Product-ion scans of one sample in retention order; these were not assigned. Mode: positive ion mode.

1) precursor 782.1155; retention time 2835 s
599.5130,62; 585.1000,52; 552.9540,150; 510.8000,58;
468.8220,59; 184.0520,999; 87.9951,259

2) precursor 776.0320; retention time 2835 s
718.0270,877; 608.0000,578; 580.9431,457; 544.8980,615;
516.8600,667; 513.0190,999; 485.9211,359; 470.7790,980;
428.7580,423; 386.7940,533

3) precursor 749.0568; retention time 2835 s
707.2061,699; 625.7740,981; 625.4230,709; 616.7840,939;
615.8540,740; 551.0430,857; 543.7860,672; 510.7231,999;
354.9860,883; 102.0900,684

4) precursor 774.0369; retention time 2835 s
713.0280,728; 602.9700,530; 576.0540,529; 511.7010,674;
507.8510,999; 465.8521,854; 423.7980,670; 381.7041,657;
224.9371,637; 221.1660,529

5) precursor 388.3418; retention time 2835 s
241.0441,96; 240.0341,92; 225.9970,92; 146.9201,498;
128.9250,999; 111.0060,734; 102.1121,99; 101.0920,297;
91.1180,97; 71.0650,251

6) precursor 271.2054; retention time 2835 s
228.9310,334; 169.0131,224; 147.0700,304; 142.0411,999;
130.1660,367; 123.1570,228; 87.9650,582; 83.0570,283;
80.9900,227; 57.0040,463

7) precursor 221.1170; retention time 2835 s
179.9660,60; 175.9650,57; 162.0900,74; 138.0890,58;
92.0511,537; 90.9850,999; 86.9641,92; 73.9700,443;
73.0080,655; 56.9690,79

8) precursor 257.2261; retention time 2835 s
229.2210,305; 183.1430,387; 161.0470,385; 142.0620,406;
133.0551,370; 121.0370,496; 108.0500,400; 71.0740,634;
69.0040,360; 57.0181,999

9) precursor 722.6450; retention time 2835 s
722.6431,199; 704.7220,107; 598.5161,232; 350.2570,75;
341.9450,72; 284.7050,80; 185.0000,76; 147.0500,150;
87.9570,233; 74.0300,999

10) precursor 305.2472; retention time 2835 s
215.1411,103; 199.1590,88; 159.8160,49; 113.1050,75;
110.9800,999; 107.0471,48; 99.0841,98; 87.9260,76;
71.0620,72; 69.0191,491

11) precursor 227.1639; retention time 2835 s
83.0810,505; 72.9470,194; 54.9230,999

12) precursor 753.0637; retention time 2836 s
667.8940,50; 632.8630,57; 584.8430,56; 553.0760,72;
469.1430,42; 426.9641,57; 356.2851,51; 184.0040,999;
102.0890,150; 88.0610,138

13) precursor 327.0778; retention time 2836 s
239.1221,999; 234.1000,54; 228.9361,42; 225.0110,217;
221.0990,694; 98.9340,164; 90.9430,73; 88.1031,42;
72.9361,91; 57.0480,88

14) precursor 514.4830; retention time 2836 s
399.7251,79; 88.0731,999

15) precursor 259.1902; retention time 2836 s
241.1861,546; 231.0221,548; 217.1591,551; 129.0351,981;
123.1490,999; 121.0271,711; 110.9691,561; 101.1140,733;
95.0850,553; 57.0050,854

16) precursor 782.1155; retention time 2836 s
600.5370,50; 586.0610,50; 553.9670,145; 524.7950,41;
511.9100,46; 185.0750,129; 184.0000,999; 88.0540,293

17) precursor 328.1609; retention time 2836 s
239.0730,999; 234.0291,60; 225.0110,342; 221.0361,773;
154.0460,52; 102.1270,42; 98.9980,174; 91.0650,98;
73.0170,105; 57.0200,78

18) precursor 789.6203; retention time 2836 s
185.9810,51; 185.1710,196; 184.0591,999

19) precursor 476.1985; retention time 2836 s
372.1890,572; 301.0061,360; 300.0460,390; 298.0791,293;
240.0461,395; 227.1920,292; 223.0861,266; 148.9561,350;
142.0560,999; 88.1050,387

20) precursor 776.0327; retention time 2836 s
609.0460,564; 581.9820,725; 545.8500,630; 544.9951,407;
518.0300,495; 513.8750,999; 472.0921,402; 443.9110,336;
386.8020,463; 88.1140,350

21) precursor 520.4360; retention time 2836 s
502.7580,118; 502.3260,252; 479.7370,137; 383.1920,128;
300.0360,122; 264.1980,138; 184.0040,999; 159.1751,138;
104.0360,576; 88.0080,471

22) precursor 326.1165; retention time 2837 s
266.1741,63; 241.8951,999; 183.0720,100; 121.1490,74;
117.0250,66; 88.0870,110; 85.0940,58; 71.0451,55;
59.0050,403; 56.9060,118

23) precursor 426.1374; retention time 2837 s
383.9001,172; 383.4390,105; 369.9950,52; 355.7150,999;
349.1471,102; 270.9750,202; 228.9090,278; 101.0101,77

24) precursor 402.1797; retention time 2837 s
300.1450,307; 296.1220,746; 240.0180,635; 239.1500,583;
226.0470,999; 224.9590,790; 222.1200,353; 221.1040,290;
99.9920,261; 99.0210,947

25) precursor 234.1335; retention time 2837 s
217.0661,966; 199.1220,145; 177.9250,115; 173.0390,999;
154.9931,687; 147.0950,181; 111.0380,522; 83.1070,142;
56.9991,147; 54.9640,146

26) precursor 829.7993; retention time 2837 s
646.5131,45; 570.6680,999; 523.9120,44; 523.5320,344;
184.0690,136; 95.1291,78

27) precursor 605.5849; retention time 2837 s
570.5680,999; 346.7641,286; 346.2870,918; 299.3100,905;
265.1060,385; 121.0960,275; 97.0810,392; 95.0611,540;
84.9920,290; 81.0440,394

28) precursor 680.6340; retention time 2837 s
663.4770,818; 663.0170,169; 662.4290,612; 607.4040,999;
556.9810,178; 551.2271,993; 495.3651,619; 430.6971,171;
210.1221,208; 88.1081,250

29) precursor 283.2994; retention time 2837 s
142.0871,999; 88.0940,406; 54.9530,111

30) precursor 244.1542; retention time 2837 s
215.9700,82; 159.9890,144; 83.0950,999; 72.9370,248;
54.9971,951

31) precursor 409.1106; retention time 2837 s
352.7421,40; 348.9841,95; 270.9780,699; 228.9910,999

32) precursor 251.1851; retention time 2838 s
235.1010,992; 234.0330,645; 224.1020,429; 196.1040,957;
149.0170,311; 102.1170,400; 101.0561,534; 98.9830,278;
60.0530,328; 58.9421,999

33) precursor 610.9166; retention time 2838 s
514.6710,97; 510.8250,184; 468.8990,153; 356.1560,999;
355.0500,723; 299.1090,145; 285.1430,147; 239.1700,164;
221.0370,116; 91.0240,125

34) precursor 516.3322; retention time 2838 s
499.3140,202; 391.8541,167; 239.0390,719; 225.0231,593;
221.1990,373; 220.8270,223; 103.1060,417; 102.1050,999;
88.0601,222; 72.9950,164

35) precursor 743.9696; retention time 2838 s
621.1570,294; 620.7990,621; 578.7330,155; 538.9400,999;
525.7001,137; 511.8290,405; 496.9150,307; 469.7631,150;
454.7711,443; 412.7770,350

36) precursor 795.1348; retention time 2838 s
583.9310,412; 552.0541,999; 549.3740,173; 524.6671,150;
510.0910,151; 509.7340,224; 507.3400,126; 468.8851,166;
184.0151,563; 88.0940,138

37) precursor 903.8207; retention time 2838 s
619.4520,63; 606.5990,140; 605.3491,75; 604.6630,999;
603.4980,478; 602.4990,101; 601.5920,74; 265.1261,88;
95.0881,84; 83.0130,80

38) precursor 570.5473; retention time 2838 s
272.2940,944; 225.2050,999; 135.1231,456; 111.1130,506;
95.1090,963; 83.0040,467; 80.9810,741; 71.0130,778;
69.0130,538; 66.9251,587

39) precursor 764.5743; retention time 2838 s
624.6440,104; 195.1260,94; 187.1821,53; 184.0830,48;
103.0531,200; 102.0961,999; 85.0481,42

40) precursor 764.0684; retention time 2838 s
746.4810,71; 620.9670,134; 525.8470,42; 287.3181,51;
184.1440,71; 102.0651,999; 88.0960,313

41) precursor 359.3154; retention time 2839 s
341.2460,209; 270.0800,352; 226.0390,157; 100.0011,999;
97.0830,127; 95.0731,144; 81.0731,134; 73.0070,130;
56.9571,141; 54.9720,128

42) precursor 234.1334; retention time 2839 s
217.2050,64; 179.0930,813; 175.0780,41; 133.0020,61;
123.1291,96; 95.0400,62; 81.0140,41; 56.9901,999

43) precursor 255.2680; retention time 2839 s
199.0630,436; 195.0920,391; 142.0170,327; 114.0601,406;
97.0840,382; 83.0601,551; 70.9741,359; 69.0280,419;
56.9961,999; 54.8990,368

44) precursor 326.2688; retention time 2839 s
284.1220,66; 241.9830,999; 183.1960,78; 165.0870,42;
121.1090,77; 117.0281,53; 84.9991,53; 58.9600,240;
56.9300,91

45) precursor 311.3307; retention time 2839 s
239.0511,999; 225.0250,469; 221.0251,743; 111.0050,68;
91.0950,175; 83.1130,95; 72.9130,218; 69.1001,67;
58.9580,58; 56.9660,119

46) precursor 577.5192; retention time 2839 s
265.3240,524; 239.1631,367; 135.1491,370; 123.0241,399;
111.0730,381; 95.0321,999; 85.0550,418; 83.0591,866;
81.0580,846; 71.0451,364

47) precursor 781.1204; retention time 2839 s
722.6630,120; 598.4871,196; 584.0020,305; 552.3010,102;
551.9941,552; 547.7971,132; 509.0861,90; 183.9201,262;
146.9780,197; 88.0841,999

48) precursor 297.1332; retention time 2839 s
283.0301,190; 228.9840,121; 227.0110,999; 226.0200,236;
225.0690,405; 91.0301,235; 80.9830,143; 72.9470,249;
56.9721,157; 54.9771,304

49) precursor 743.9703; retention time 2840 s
623.0110,976; 540.8730,884; 513.8280,999; 498.8360,355;
471.8850,347; 456.9190,315; 414.7090,482; 286.2400,632;
184.1570,288; 88.0790,300

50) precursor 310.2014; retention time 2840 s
310.1971,570; 265.1610,199; 123.1020,143; 101.0800,999;
97.0230,349; 81.0720,162; 69.0710,155; 59.9730,219;
56.9520,381; 55.0310,136

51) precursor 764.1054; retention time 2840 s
747.1360,479; 657.9700,340; 620.8881,759; 567.8150,311;
539.0260,999; 507.8980,486; 426.9960,418; 367.2770,341;
101.8840,440; 95.1120,323

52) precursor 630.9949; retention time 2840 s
507.2570,246; 483.1410,201; 464.7620,216; 455.8061,317;
413.6900,266; 398.7600,369; 380.7910,259; 372.1320,176;
371.7550,232; 356.7831,999

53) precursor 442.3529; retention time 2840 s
425.0161,74; 396.3690,53; 174.9390,60; 160.9301,54;
102.0530,319; 100.0780,215; 99.0760,252; 88.0291,999;
59.9230,150; 58.9050,213

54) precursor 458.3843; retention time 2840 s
440.0311,189; 308.1590,287; 203.0681,260; 181.0770,198;
153.0080,204; 127.1290,553; 109.0550,172; 102.1201,495;
94.9960,167; 88.0500,999

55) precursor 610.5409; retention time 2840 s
610.5430,999; 575.4750,346; 426.7120,130; 356.0110,131;
355.0721,982; 313.3390,152; 298.9391,238; 284.9890,240;
239.1270,184; 72.9490,139

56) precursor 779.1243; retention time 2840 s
719.1740,377; 582.0651,540; 580.9220,356; 545.9490,589;
545.1021,641; 517.8760,428; 513.8740,999; 472.0131,438;
428.6780,398; 88.0380,493

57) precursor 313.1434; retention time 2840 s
203.1080,792; 185.0030,304; 149.0290,528; 139.0681,999;
121.0550,540; 92.0051,548; 91.0861,775; 81.0390,345;
71.0231,304; 54.9420,477

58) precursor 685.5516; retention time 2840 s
571.0571,136; 570.4850,999; 430.1930,288; 360.1011,147;
358.9930,241; 354.9800,137; 342.1671,135; 238.9981,159;
224.9250,139; 72.9640,161

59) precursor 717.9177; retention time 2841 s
608.0050,565; 593.9580,464; 580.9340,665; 544.9260,569;
523.9200,431; 512.8651,999; 470.9261,768; 428.9510,550;
400.7950,430; 386.7940,933

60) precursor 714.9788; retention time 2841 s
605.0120,425; 577.9490,647; 541.9351,431; 513.8881,428;
509.9980,928; 482.7981,404; 467.7440,572; 425.7960,999;
398.7461,298; 383.8270,753

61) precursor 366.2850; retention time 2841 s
349.3770,258; 157.0091,789; 128.9911,202; 124.9931,255;
117.0760,263; 102.0431,263; 100.9901,551; 88.1220,836;
58.9260,549; 57.0190,999

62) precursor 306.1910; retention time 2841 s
247.0670,47; 172.9360,42; 113.1141,67; 98.9950,999;
88.0741,320; 72.9720,58; 71.0221,41

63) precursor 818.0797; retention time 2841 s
569.0471,145; 553.0330,999; 526.8101,215; 526.0281,141;
510.7540,155; 499.8061,280; 426.8921,150; 384.7650,253;
356.7470,190; 184.0440,234

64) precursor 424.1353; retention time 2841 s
382.0430,41; 381.6770,84; 353.8210,252; 352.0171,85;
114.8600,46; 99.0070,999; 89.0661,73; 88.1131,57;
58.9840,46; 57.0220,46

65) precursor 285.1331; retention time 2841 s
268.8670,856; 144.0661,672; 143.0900,551; 142.0720,805;
109.0030,212; 99.0201,999; 88.0461,413; 71.0270,295;
56.9781,409; 54.9161,369

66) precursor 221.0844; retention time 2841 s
208.8950,82; 177.0531,70; 148.9780,999; 121.0540,56;
93.0650,104; 92.1170,51; 91.0031,195; 75.0550,101;
73.0551,179; 56.9690,49

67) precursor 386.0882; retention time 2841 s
357.7690,999; 240.0540,287; 239.2010,160; 226.0370,640;
224.9930,478; 222.1590,245; 221.1680,126; 91.0000,156;
74.0500,180; 73.0210,219

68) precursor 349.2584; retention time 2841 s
331.2061,199; 307.3470,101; 228.9970,610; 149.0261,366;
147.1260,999; 102.1250,956; 99.0010,100; 88.1140,197;
58.9200,134; 56.8970,426

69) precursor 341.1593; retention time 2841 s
325.9790,288; 239.9310,85; 100.1280,144; 99.0160,499;
92.0170,344; 91.1070,999; 84.9771,105; 73.9931,225;
72.9461,659; 54.9111,129

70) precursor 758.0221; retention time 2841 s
552.8860,125; 429.1041,117; 415.0981,156; 358.9920,320;
355.1550,111; 299.0370,570; 281.1251,114; 221.1001,140;
184.0101,999; 166.9460,148

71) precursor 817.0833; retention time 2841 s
798.9350,174; 757.2791,110; 756.8730,170; 618.9490,113;
551.8550,362; 509.8291,180; 425.7410,131; 298.8050,145;
239.1470,127; 184.0710,999

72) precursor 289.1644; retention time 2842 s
233.0480,235; 228.8830,233; 148.9221,225; 125.0761,251;
121.0151,397; 99.0650,999; 88.0421,247; 71.0530,239;
69.0820,290; 56.9910,248

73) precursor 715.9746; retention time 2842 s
578.9810,595; 542.9100,618; 514.8450,537; 510.9510,967;
483.8470,455; 468.8610,999; 441.7531,496; 426.8770,939;
384.7350,938; 356.8150,503

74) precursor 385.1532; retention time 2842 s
301.0170,271; 297.0981,172; 241.0611,313; 240.0760,177;
227.0621,999; 226.0130,316; 225.0150,642; 223.0291,252;
149.0591,185; 90.9960,282

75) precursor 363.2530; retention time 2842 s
250.9421,61; 149.0150,999; 102.1180,412; 56.9730,336

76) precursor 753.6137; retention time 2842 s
570.4970,58; 185.9790,101; 185.0230,239; 184.0630,999

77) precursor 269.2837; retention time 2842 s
99.0910,999; 83.0010,46; 71.0160,41; 68.9790,40;
57.0191,113; 54.9110,276

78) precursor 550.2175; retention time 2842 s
510.8960,177; 468.9360,475; 426.8321,693; 384.7810,999;
372.2030,56; 356.9410,217; 241.1371,62; 240.1140,95;
239.0980,88; 221.0410,72

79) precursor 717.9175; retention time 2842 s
581.8860,737; 566.8950,664; 545.9120,520; 539.6650,560;
524.9410,653; 471.8420,601; 401.8620,694; 400.7110,558;
184.0670,999; 88.1140,661

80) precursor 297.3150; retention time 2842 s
281.1371,92; 227.0710,999; 225.9330,145; 225.0330,272;
97.0900,91; 91.0551,157; 81.0190,148; 73.0240,255;
70.9480,97; 57.0130,293

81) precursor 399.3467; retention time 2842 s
372.8351,310; 372.4510,275; 358.6950,210; 277.2910,208;
267.2430,256; 249.1770,295; 111.0370,178; 102.0550,154;
88.1040,999; 57.0271,245

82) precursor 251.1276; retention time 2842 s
233.1371,199; 176.9860,62; 152.9491,100; 148.9740,356;
120.0540,103; 98.9790,266; 95.1220,170; 83.0880,61;
58.9050,999; 57.0300,127

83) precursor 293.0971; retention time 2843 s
251.1101,67; 209.2040,67; 197.0330,122; 191.0460,65;
181.0821,85; 149.0141,190; 122.9921,793; 101.0630,999;
58.9461,136; 56.9410,165

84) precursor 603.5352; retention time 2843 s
265.3181,847; 135.0760,543; 121.1090,542; 109.0270,902;
97.1040,630; 95.1320,999; 83.1050,741; 81.0270,761;
68.9451,497; 67.0150,503

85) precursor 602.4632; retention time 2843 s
602.4560,999; 538.8151,65; 454.8830,83; 427.7700,92;
102.1250,527; 97.1221,115; 95.1050,192; 83.0950,142;
80.9730,108; 66.9901,129

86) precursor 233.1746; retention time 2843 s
214.9940,798; 187.1711,525; 177.9500,461; 177.0480,871;
158.9960,420; 149.0470,540; 123.1030,463; 107.0750,557;
105.0771,375; 57.0150,999

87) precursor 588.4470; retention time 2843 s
570.5990,76; 553.4670,67; 441.8100,55; 427.2340,142;
375.3251,106; 274.9990,72; 217.0401,67; 102.0730,171;
88.0500,999; 83.0330,88

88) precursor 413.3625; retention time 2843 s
385.7840,913; 358.0391,874; 203.0531,560; 189.0781,761;
128.9380,999; 111.0441,762; 85.0140,666; 74.0100,665;
59.0091,744; 56.9640,716

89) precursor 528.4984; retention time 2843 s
511.3220,69; 183.9691,318; 104.1240,202; 103.1420,227;
102.0820,999

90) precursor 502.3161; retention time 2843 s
359.0490,242; 308.1780,494; 185.0340,297; 164.9480,300;
133.0141,382; 119.0170,583; 116.1010,223; 85.9150,235;
74.9901,427; 73.9620,999

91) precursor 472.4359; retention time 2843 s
403.1250,137; 384.8180,143; 357.2250,169; 356.9130,347;
273.1430,87; 231.1441,177; 185.2351,89; 102.1240,999;
94.9320,101; 83.0980,128

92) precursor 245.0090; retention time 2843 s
217.0940,816; 162.8400,874; 160.9910,717; 144.9171,796;
133.0520,553; 99.0500,999; 83.9780,914; 83.0890,781;
56.0430,377; 54.9230,889

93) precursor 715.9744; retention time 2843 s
607.0090,539; 579.9921,641; 543.9880,373; 515.8431,335;
511.9170,999; 484.8480,384; 469.8420,536; 442.7711,324;
427.8180,513; 385.7940,518

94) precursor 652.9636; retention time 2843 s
587.9210,240; 555.9141,999; 545.8290,221; 531.8180,451;
529.3301,361; 513.8331,766; 486.7851,584; 471.6850,596;
401.7690,240; 385.9750,270

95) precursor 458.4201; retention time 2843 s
458.4160,264; 356.8081,144; 308.3690,339; 203.1401,168;
199.1761,169; 180.9420,177; 164.9351,97; 127.1050,454;
102.0920,130; 88.1120,999

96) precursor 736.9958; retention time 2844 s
658.8491,347; 616.7890,330; 552.8760,511; 525.7061,449;
510.8490,525; 468.8680,343; 426.7720,476; 102.1261,999;
88.1161,539; 74.0491,414

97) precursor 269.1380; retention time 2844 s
228.1040,122; 157.9870,193; 109.9570,128; 100.0810,601;
99.0711,999; 81.0740,129; 71.0640,208; 56.9401,412;
55.9130,253; 54.9061,340

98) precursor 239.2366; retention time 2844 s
221.0680,999; 179.0731,141; 161.1570,102; 109.0580,128;
105.0930,357; 91.0900,423; 88.9950,265; 81.0760,140;
73.0130,353; 56.9281,257

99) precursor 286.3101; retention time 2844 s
270.1130,306; 240.9870,378; 202.1531,303; 111.1371,249;
88.0300,340; 85.1201,261; 82.9920,248; 71.0340,566;
56.9920,999; 54.9001,393

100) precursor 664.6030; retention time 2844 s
622.9100,449; 608.3550,426; 552.3171,782; 540.8931,599;
513.8151,525; 498.8590,609; 496.3090,999; 495.2680,377;
471.8720,404; 456.9680,280

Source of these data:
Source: Homo sapiens
Acquired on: Orbitrap Eclipse
Method: MS/MS in quadrupole linear ion trap
Material: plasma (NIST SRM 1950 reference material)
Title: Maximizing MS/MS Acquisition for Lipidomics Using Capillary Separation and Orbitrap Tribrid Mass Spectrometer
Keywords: lipidomics, nanoLC, tribrid instrument
MassIVE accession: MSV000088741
